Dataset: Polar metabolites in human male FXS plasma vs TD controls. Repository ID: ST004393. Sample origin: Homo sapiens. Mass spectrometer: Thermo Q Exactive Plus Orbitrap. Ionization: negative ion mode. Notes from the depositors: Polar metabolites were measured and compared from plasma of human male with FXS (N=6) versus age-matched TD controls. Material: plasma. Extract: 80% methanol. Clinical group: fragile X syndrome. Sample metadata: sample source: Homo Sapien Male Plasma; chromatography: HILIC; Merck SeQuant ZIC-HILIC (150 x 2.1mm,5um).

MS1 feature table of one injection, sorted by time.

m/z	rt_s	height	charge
208.934	305	3.4e5	-
233.924	305	3.3e5	1
286.912	305	1.9e5	-
293.891	305	1.5e5	1
210.931	305	1.4e5	-
294.888	305	1.3e5	-
134.972	305	1.0e5	-
362.022	305	7.0e4	-
370.869	306	1.5e5	-
259.048	306	1.0e5	-
270.976	307	4.0e5	-
188.056	307	3.2e5	-
71.012	307	2.7e5	-
156.943	307	2.7e5	-
336.899	307	1.2e5	-
292.140	307	9.1e4	-
208.976	307	7.8e4	-
301.609	307	7.6e4	-
138.055	307	7.0e4	-
288.986	307	2.3e5	-
287.990	307	6.3e4	-
186.045	308	1.5e5	-
174.961	308	1.3e5	-
269.979	308	8.7e4	-
268.997	308	8.5e4	-
137.986	308	7.9e4	-
139.003	308	6.8e4	-
485.134	308	6.8e4	-
187.041	310	5.9e5	1
221.012	310	1.3e5	-
146.045	310	1.1e5	-
174.041	310	7.6e4	-
271.975	310	6.7e4	-
154.086	310	6.4e4	-
194.045	311	1.3e5	-
126.055	311	9.7e4	-
195.087	311	9.5e4	-
180.077	311	9.4e4	-
94.040	311	9.0e4	-
207.077	311	8.4e4	-
96.044	311	7.8e4	-
215.093	311	7.7e4	-
119.043	311	7.3e4	-
115.014	313	1.1e5	-
104.024	313	1.0e5	-
190.050	313	9.2e4	-
149.035	313	8.8e4	-
108.032	313	7.6e4	-
153.066	313	6.8e4	-
123.030	313	6.5e4	-
144.045	314	1.3e5	-
149.993	314	6.3e4	-
236.953	315	9.4e4	-
267.110	317	1.9e5	-
158.054	317	1.1e5	-
130.091	317	7.3e4	-
197.057	317	6.9e4	-
103.014	318	8.9e4	-
84.027	318	7.9e4	-
211.946	318	6.3e4	-
209.949	320	4.3e5	-
142.086	320	1.6e5	-
162.939	321	6.8e4	-
177.041	323	1.2e5	-
199.062	323	1.1e5	-
182.046	323	1.1e5	-
172.051	323	1.1e5	-
201.089	323	9.3e4	-
115.029	323	8.9e4	-
217.073	323	8.7e4	-
108.032	323	8.4e4	-
119.043	323	7.7e4	-
149.054	323	6.9e4	-
168.041	323	6.8e4	-
144.019	323	6.7e4	-
176.082	324	1.2e5	-
172.070	324	1.1e5	-
190.062	324	9.5e4	-
218.104	324	8.0e4	-
160.070	324	7.2e4	-
120.065	325	4.1e5	-
181.036	325	1.3e5	-
115.014	325	1.2e5	-
314.931	325	1.1e5	1
313.931	327	7.3e5	-
391.909	327	1.6e5	1
159.077	327	1.1e5	-
295.921	327	6.9e4	-
89.036	327	6.6e4	-
116.034	328	4.2e5	-
94.976	328	1.1e5	-
315.928	328	8.9e4	-
148.039	328	6.4e4	-
75.007	330	8.2e5	-
122.071	330	2.7e5	-
76.003	330	2.6e5	-
94.003	330	2.6e5	-
140.045	330	1.4e5	-
97.003	330	1.2e5	-
123.030	330	1.1e5	-
137.046	330	1.1e5	-
213.012	330	1.0e5	-
79.029	330	9.8e4	-
95.060	330	9.4e4	-
136.014	330	9.3e4	-
93.045	330	8.9e4	-
137.071	330	8.6e4	-
162.041	330	7.4e4	-
174.041	330	7.0e4	-
126.028	330	7.0e4	-
170.046	330	7.0e4	-
139.014	330	6.4e4	-
187.073	331	7.4e4	-
196.072	333	1.3e5	-
94.991	333	9.8e4	-
74.992	333	7.2e4	-
151.006	334	5.7e5	-
244.005	334	2.7e5	2
279.060	334	1.9e5	1
184.097	335	4.0e5	-
361.968	335	2.1e5	-
150.016	335	1.8e5	-
155.009	335	1.2e5	-
238.095	335	8.8e4	-
197.083	335	6.4e4	-
303.998	337	1.4e5	-
127.039	337	1.1e5	-
195.905	337	7.4e4	-
411.057	337	7.4e4	-
130.091	337	6.5e4	-
339.123	337	6.4e4	-
380.978	337	7.9e4	-
237.091	338	7.7e5	-
126.904	338	6.7e5	-
304.053	338	3.0e5	1
129.031	338	2.3e5	-
303.000	338	1.7e5	-
272.883	338	8.2e4	-
324.073	338	8.2e4	-
130.081	338	7.6e4	-
111.019	340	5.7e5	-
379.978	340	5.1e5	-
194.905	340	4.4e5	-
193.090	340	1.2e5	-
154.050	340	7.4e4	-
201.113	340	7.3e4	-
149.994	340	6.8e4	-
189.041	340	6.8e4	-
381.975	340	7.3e4	-
96.976	341	6.8e5	-
137.103	341	5.2e5	-
140.985	341	2.2e5	-
178.072	341	1.3e5	-
343.064	341	7.7e4	-
215.056	341	6.7e4	-
116.071	343	5.2e5	-
165.076	343	2.8e5	-
170.081	343	8.0e4	-
354.107	343	7.6e4	-
255.114	343	7.0e4	-
310.097	343	6.9e4	-
138.055	343	6.5e4	-
381.077	343	3.9e5	-
101.023	344	5.8e5	-
169.097	344	4.3e5	-
94.983	344	1.3e5	-
128.030	344	1.1e5	-
133.991	344	1.0e5	-
245.078	344	9.3e4	-
220.101	344	9.1e4	-
197.093	344	7.1e4	-
323.009	344	7.1e4	-
124.006	344	6.9e4	-
115.050	344	6.4e4	-
154.057	345	4.1e5	-
147.029	345	2.3e5	-
150.038	345	1.3e5	-
411.090	345	1.0e5	1
142.065	345	9.0e4	-
99.044	345	7.9e4	-
382.080	345	6.6e4	-
322.009	346	6.9e5	-
328.023	346	1.1e5	-
324.006	346	9.9e4	-
414.171	347	1.7e5	-
238.128	347	1.3e5	1
218.068	347	8.0e4	-
108.032	347	7.4e4	-
162.041	347	6.6e4	-
394.136	347	9.4e4	-
430.158	347	7.8e4	1
123.901	348	4.0e5	-
135.970	348	3.4e5	-
313.931	348	2.7e5	-
136.990	348	2.4e5	-
217.061	348	7.4e4	-
267.066	348	7.0e4	-
437.015	349	1.0e5	1
225.064	350	3.8e5	-
429.155	350	3.4e5	-
455.026	350	1.1e5	1
185.046	350	1.0e5	-
159.077	350	8.8e4	-
265.057	350	8.1e4	-
165.041	350	7.1e4	-
126.019	351	7.6e5	-
158.060	351	2.7e5	-
116.049	351	2.3e5	-
187.072	351	1.6e5	-
249.007	351	1.2e5	-
395.973	351	8.3e4	-
78.973	351	6.5e4	-
194.905	353	4.5e5	-
155.035	353	1.2e5	-
172.070	353	9.1e4	-
317.996	353	8.6e4	-
215.093	353	8.6e4	-
152.034	353	7.0e4	-
149.046	354	2.9e5	-
243.992	354	1.9e5	-
144.044	354	1.0e5	-
151.061	354	1.0e5	-
94.992	354	9.4e4	-
137.986	355	1.1e5	-
147.048	355	1.1e5	-
205.073	355	1.1e5	-
84.044	355	8.1e4	-
218.068	355	6.9e4	-
133.013	357	5.5e5	-
106.980	357	5.1e5	-
79.956	357	2.1e5	-
376.934	357	1.3e5	1
94.976	357	1.3e5	-
167.034	357	8.2e4	-
172.951	357	7.9e4	-
397.989	357	6.8e4	1
96.976	358	7.7e5	-
93.045	358	2.5e5	-
134.972	358	8.8e4	-
320.011	358	7.8e4	-
215.023	358	7.6e4	-
174.016	358	6.4e4	-
126.986	360	3.1e5	-
134.027	360	2.0e5	-
98.035	360	1.4e5	-
278.125	360	1.4e5	-
307.994	360	7.4e4	-
154.086	360	6.6e4	-
131.034	361	7.8e5	-
80.964	361	6.3e5	-
102.018	361	3.2e5	-
141.066	361	1.1e5	-
140.045	361	1.0e5	-
158.081	361	8.7e4	-
212.057	361	8.5e4	-
115.014	361	7.5e4	-
137.071	361	7.1e4	-
70.028	361	6.5e4	-
199.097	361	6.4e4	-
211.097	363	1.1e5	-
105.018	363	6.7e4	-
109.028	364	9.7e4	-
99.044	365	9.3e4	-
156.049	365	8.3e4	-
75.007	367	7.1e5	-
99.007	367	3.7e5	-
185.042	367	2.7e5	-
161.008	367	1.8e5	-
241.038	367	1.7e5	-
224.032	367	1.7e5	-
180.059	367	1.2e5	-
312.172	367	1.6e5	-
265.148	368	3.2e5	1
110.975	368	2.6e5	-
140.071	368	2.4e5	-
222.098	368	1.8e5	-
197.082	368	1.7e5	-
158.035	368	1.4e5	-
94.976	368	1.3e5	-
225.024	368	1.1e5	-
151.061	368	1.1e5	-
143.070	368	1.0e5	-
136.014	368	9.0e4	-
149.035	368	8.5e4	-
102.026	368	8.4e4	-
103.014	368	7.9e4	-
144.019	368	7.6e4	-
170.046	368	7.4e4	-
225.036	369	9.5e4	-
340.203	369	8.0e4	-
360.972	369	7.1e4	-
199.037	370	7.1e5	-
116.927	370	3.7e5	-
115.014	370	1.2e5	-
100.003	370	8.6e4	-
172.951	370	7.4e4	-
79.029	370	7.2e4	-
345.013	370	6.5e4	-
301.005	371	8.0e5	1
297.153	371	3.9e5	1
201.034	371	2.5e5	-
135.011	371	1.7e5	-
224.027	371	1.3e5	-
123.901	371	9.2e4	-
154.086	371	8.0e4	-
321.131	371	7.8e4	-
195.905	371	7.2e4	-
114.027	371	7.1e4	-
339.200	371	3.8e5	-
331.027	371	1.7e5	1
153.030	373	6.2e5	-
144.995	373	9.0e4	-
277.015	373	6.6e4	-
75.007	374	8.2e5	-
180.033	374	4.7e5	-
113.034	374	2.3e5	-
157.024	374	2.1e5	-
127.075	374	1.1e5	-
164.034	374	6.7e4	-
105.018	374	6.6e4	-
153.066	375	1.0e5	-
215.093	375	1.0e5	-
117.045	375	9.4e4	-
180.077	375	9.2e4	-
163.070	375	9.0e4	-
155.035	377	1.3e5	-
172.051	377	1.2e5	-
171.040	377	9.6e4	-
217.072	377	9.5e4	-
259.130	377	9.2e4	-
320.048	377	8.5e4	-
139.014	377	8.0e4	-
152.029	377	7.6e4	-
89.036	377	7.5e4	-
126.055	377	6.9e4	-
122.054	377	6.3e4	-
197.031	378	9.5e4	-
156.951	378	6.9e4	-
195.905	380	8.2e4	-
76.003	381	2.2e5	-
117.054	381	8.0e4	-
84.942	381	7.0e4	-
96.976	383	7.2e5	-
93.033	383	5.2e5	-
156.056	383	2.0e5	-
193.071	383	1.9e5	-
148.062	383	1.6e5	-
89.013	383	1.6e5	-
199.062	383	1.6e5	-
108.032	383	1.6e5	-
169.051	383	1.5e5	-
94.040	383	1.3e5	-
218.068	383	1.2e5	-
149.035	383	1.2e5	-
151.061	383	1.1e5	-
97.003	383	1.1e5	-
115.050	383	1.1e5	-
185.046	383	1.0e5	-
234.099	383	1.0e5	-
147.055	383	1.0e5	-
180.077	383	9.7e4	-
137.046	383	9.6e4	-
168.049	383	9.1e4	-
212.057	383	9.0e4	-
201.089	383	8.2e4	-
220.083	383	8.1e4	-
126.029	383	8.0e4	-
172.070	383	7.9e4	-
280.140	383	7.7e4	-
80.964	384	6.2e5	-
235.953	384	7.5e4	-
319.067	385	1.9e5	1
152.995	385	1.7e5	-
233.078	385	1.1e5	-
255.133	387	1.4e5	-
143.045	387	1.2e5	-
175.072	387	1.0e5	-
134.972	387	1.0e5	-
125.023	388	8.0e5	-
290.037	388	7.2e5	-
121.087	388	3.6e5	-
128.071	388	1.9e5	-
187.097	388	1.8e5	-
94.976	388	1.7e5	-
211.028	388	1.0e5	-
137.023	388	8.7e4	-
154.050	388	7.2e4	-
291.037	388	6.9e4	-
77.968	390	4.3e5	-
132.065	390	1.1e5	-
118.075	390	9.9e4	-
117.068	390	9.2e4	-
136.935	390	6.7e4	-
152.001	391	7.6e5	-
137.939	391	1.4e5	-
209.066	393	5.8e5	-
194.939	393	2.8e5	-
136.998	393	8.8e4	-
352.858	393	6.4e4	-
313.931	393	1.3e5	-
